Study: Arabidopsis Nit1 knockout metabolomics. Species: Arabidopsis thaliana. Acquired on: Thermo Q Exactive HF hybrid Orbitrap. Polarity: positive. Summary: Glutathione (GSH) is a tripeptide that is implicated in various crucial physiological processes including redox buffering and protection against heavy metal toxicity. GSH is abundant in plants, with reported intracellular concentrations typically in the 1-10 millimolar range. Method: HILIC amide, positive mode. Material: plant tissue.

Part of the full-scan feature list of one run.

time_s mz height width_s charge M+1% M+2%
393 309.0586 1.0e6 2 - - -
393 391.0908 7.5e5 2 - - -
393 398.1927 1.8e6 2 1 18 -
393 90.0915 9.8e5 2 - - -
393 160.0759 1.3e6 2 1 13 -
394 96.0809 5.1e6 1 1 5 -
394 136.1122 2.5e6 1 1 14 -
394 700.2822 1.8e6 3 1 33 13
394 138.1279 3.8e6 2 1 10 -
394 185.1235 3.6e6 2 1 10 4
394 234.0984 3.2e6 3 1 10 9
394 103.5383 2.8e6 2 - - -
394 103.5405 1.7e6 2 - - -
394 262.1190 1.6e6 3 1 18 -
394 63.0258 1.5e6 2 - - -
394 170.1000 1.4e6 2 - - -
394 134.0965 1.2e6 2 - - -
394 110.0966 1.1e6 2 - - -
394 396.1516 1.1e6 2 - - -
394 63.0269 1.0e6 2 - - -
395 218.1213 6.6e5 3 - - -
395 118.0653 2.1e6 12 - - -
396 306.1454 4.4e6 2 1 14 -
396 358.1139 2.4e6 5 1 15 -
396 468.2083 1.8e6 2 1 18 -
396 532.0748 1.7e6 4 1 17 20
396 436.1440 1.4e6 4 1 20 -
396 129.1024 1.4e6 3 - - -
396 147.0766 1.3e6 5 - - -
396 155.0340 1.2e6 3 - - -
396 516.1009 1.1e6 4 1 19 -
396 452.1179 9.4e5 4 1 19 -
396 87.0919 8.2e5 11 - - -
396 282.0833 8.1e5 3 - - -
396 304.1032 7.2e5 3 - - -
396 203.1296 6.6e5 8 - - -
396 545.1987 1.0e6 3 1 20 -
397 225.0760 1.8e6 5 1 12 -
397 164.1107 1.6e6 3 - - -
397 84.0446 1.3e6 9 - - -
397 199.0638 1.2e6 2 - - -
397 341.1237 8.8e5 3 1 19 -
397 84.9114 8.7e5 7 - - -
397 144.0657 6.6e5 6 - - -
397 355.1182 3.9e6 3 1 21 3
397 130.0501 3.9e6 27 1 7 -
397 179.1069 2.9e6 3 1 12 -
397 319.1406 2.8e6 2 1 13 -
397 339.1193 2.7e6 3 1 17 -
397 163.1119 1.2e6 3 1 11 -
397 105.0701 8.6e5 3 - - -
398 325.1075 1.8e6 3 1 26 -
398 235.1114 4.5e6 3 1 11 5
398 714.2616 7.8e5 2 1 34 -
399 74.0965 2.8e6 2 - - -
399 240.0718 1.1e6 2 - - -
399 153.0759 8.0e5 2 - - -
399 251.1064 6.0e5 3 - - -
399 552.2085 4.8e6 3 1 30 7
399 145.1086 3.7e6 2 1 4 -
399 161.0633 3.1e6 2 1 6 -
399 386.1814 2.8e6 5 1 19 -
399 176.0743 1.5e6 2 - - -
399 379.0431 1.5e6 2 1 16 -
399 132.0769 1.1e6 2 - - -
399 132.0843 1.1e6 2 - - -
399 111.0918 1.0e6 8 1 7 -
399 130.0865 9.7e5 3 - - -
399 84.0809 8.4e5 2 - - -
399 545.1066 8.0e5 2 1 30 -
399 363.0693 7.8e5 2 - - -
399 148.0792 7.8e5 2 - - -
399 146.0605 7.7e5 2 1 17 85
399 185.0447 7.3e5 2 - - -
399 128.0708 6.6e5 7 - - -
399 175.1192 5.6e5 6 - - -
399 146.0636 5.1e6 10 - - -
399 118.0864 3.4e6 12 - - -
399 265.1122 2.6e6 2 1 14 -
399 332.1344 1.8e6 2 1 12 -
399 129.1388 1.4e6 3 - - -
399 92.0370 7.9e5 2 - - -
399 191.0853 6.1e5 2 - - -
400 340.0890 1.5e6 2 1 17 -
400 482.2603 1.1e6 2 1 22 -
400 104.1072 6.1e5 7 - - -
400 254.1173 3.2e6 2 1 9 -
400 459.1844 1.3e6 2 1 25 -
400 268.1329 1.2e6 3 - - -
400 310.0781 5.7e5 5 - - -
401 475.1584 1.7e6 2 1 21 -
401 248.0357 1.6e6 3 - - -
401 233.1863 8.7e5 4 1 10 -
401 232.0618 5.7e5 2 - - -
401 113.1075 1.1e6 21 - - -
402 95.0605 1.6e6 1 - - -
402 352.1629 6.0e5 2 - - -
402 125.0712 5.6e6 2 1 6 -
402 88.0759 5.0e6 4 - - -
402 74.0966 3.4e6 8 1 5 -
402 87.0919 1.2e6 8 1 6 -
403 118.0653 1.7e6 19 - - -
403 112.8959 1.5e6 2 - - -
403 144.0789 9.1e5 3 - - -
403 139.9149 7.7e5 2 - - -
403 181.0376 2.0e6 2 - - -
404 112.1122 1.1e6 6 1 10 8
404 217.2390 5.7e5 5 - - -
404 129.1387 2.8e6 6 - - -
404 114.0915 2.6e6 3 1 6 -
404 204.2207 8.0e5 7 1 11 -
404 169.0739 8.0e5 3 - - -
404 273.0486 5.9e5 4 - - -
405 205.0974 3.5e6 2 1 15 -
405 118.0864 1.8e6 4 - - -
405 188.0708 1.5e6 2 1 11 -
405 84.0445 1.0e6 9 - - -
405 72.0809 7.0e5 27 - - -
405 281.0093 6.4e5 2 - - -
405 103.0544 9.0e5 2 - - -
405 325.9597 8.5e5 2 - - -
405 409.9213 7.9e5 2 - - -
406 380.2184 1.2e6 2 1 18 -
406 741.2249 7.7e5 2 1 46 -
406 240.0822 7.4e5 13 1 13 12
407 779.1802 6.2e5 2 1 44 -
408 337.0722 3.9e6 3 1 12 11
408 210.1969 5.7e5 2 - - -
410 201.0891 8.9e5 11 - - -
410 163.0901 2.8e6 3 1 7 4
411 123.9280 1.6e6 3 - - -
412 160.1082 2.4e6 3 1 6 -
412 79.9898 1.2e6 10 - - -
412 234.1258 1.4e6 10 1 14 9
412 710.6552 1.4e6 5 1 22 69
413 144.1021 1.1e6 5 - - -
413 126.9209 1.0e6 6 - - -
413 86.0966 6.4e5 5 - - -
413 132.1021 4.0e6 4 1 6 -
413 294.8435 2.6e6 5 1 3 6
413 626.6935 2.5e6 5 1 9 61
413 182.0581 1.4e6 4 1 5 -
413 208.0140 1.3e6 3 - - -
413 210.8825 1.0e6 6 - - -
413 72.7102 8.3e5 5 - - -
413 546.7285 7.5e5 5 - - -
413 378.8049 6.5e5 5 - - -
413 72.7115 5.8e5 5 - - -
414 556.0152 2.9e6 2 1 18 28
414 518.0593 1.2e6 3 1 23 27
414 400.1463 1.1e6 4 1 13 -
414 242.0615 1.0e6 4 - - -
414 184.0196 1.0e6 13 - - -
414 794.6164 9.7e5 6 1 32 77
414 462.7666 8.7e5 5 - - -
414 238.0933 7.3e5 4 - - -
414 438.1022 7.2e5 3 - - -
414 878.5779 6.5e5 5 1 45 103
414 74.0965 1.8e6 4 - - -
415 307.0793 2.9e6 3 1 11 6
415 156.0423 1.3e6 5 - - -
416 118.0864 2.4e6 3 - - -
416 113.1075 1.5e6 10 1 7 -
416 524.1771 7.5e5 2 1 30 -
417 155.1544 5.4e6 1 1 13 -
417 88.0758 4.5e6 5 - - -
417 87.0918 9.4e5 10 1 6 -
417 404.1557 6.9e5 2 - - -
417 396.0553 6.0e5 3 - - -
418 98.0966 6.4e5 3 - - -
418 268.0675 2.0e6 3 1 10 10
418 306.0235 5.9e5 3 - - -
419 130.0864 1.0e6 3 - - -
420 74.0965 3.9e6 7 - - -
420 150.0949 4.4e6 2 1 6 3
420 130.0864 2.6e6 2 1 6 5
420 126.1367 1.2e6 1 - - -
420 147.0476 9.6e5 3 - - -
420 164.0741 9.4e5 2 - - -
420 116.0708 6.6e5 13 - - -
421 188.0508 1.4e6 2 - - -
421 119.0898 5.1e6 3 1 3 -
421 126.1368 2.1e6 2 - - -
421 128.1402 7.0e5 3 - - -
422 88.0758 4.9e6 3 - - -
422 122.9247 2.7e6 3 - - -
422 291.2345 1.6e6 2 - - -
422 282.1780 1.1e6 3 - - -
422 115.1232 6.8e5 20 - - -
422 474.1613 1.4e6 2 1 21 -
422 84.0445 9.7e5 6 - - -
422 86.0965 1.0e6 1 - - -
422 263.0531 9.9e5 3 - - -
423 188.1107 7.4e5 40 - - -
423 74.0602 6.6e5 10 - - -
424 208.0140 1.3e6 2 1 6 11
425 276.1824 5.7e5 2 - - -
426 118.0653 1.4e6 9 - - -
426 74.0966 4.3e6 12 - - -
426 260.0536 2.2e6 15 - - -
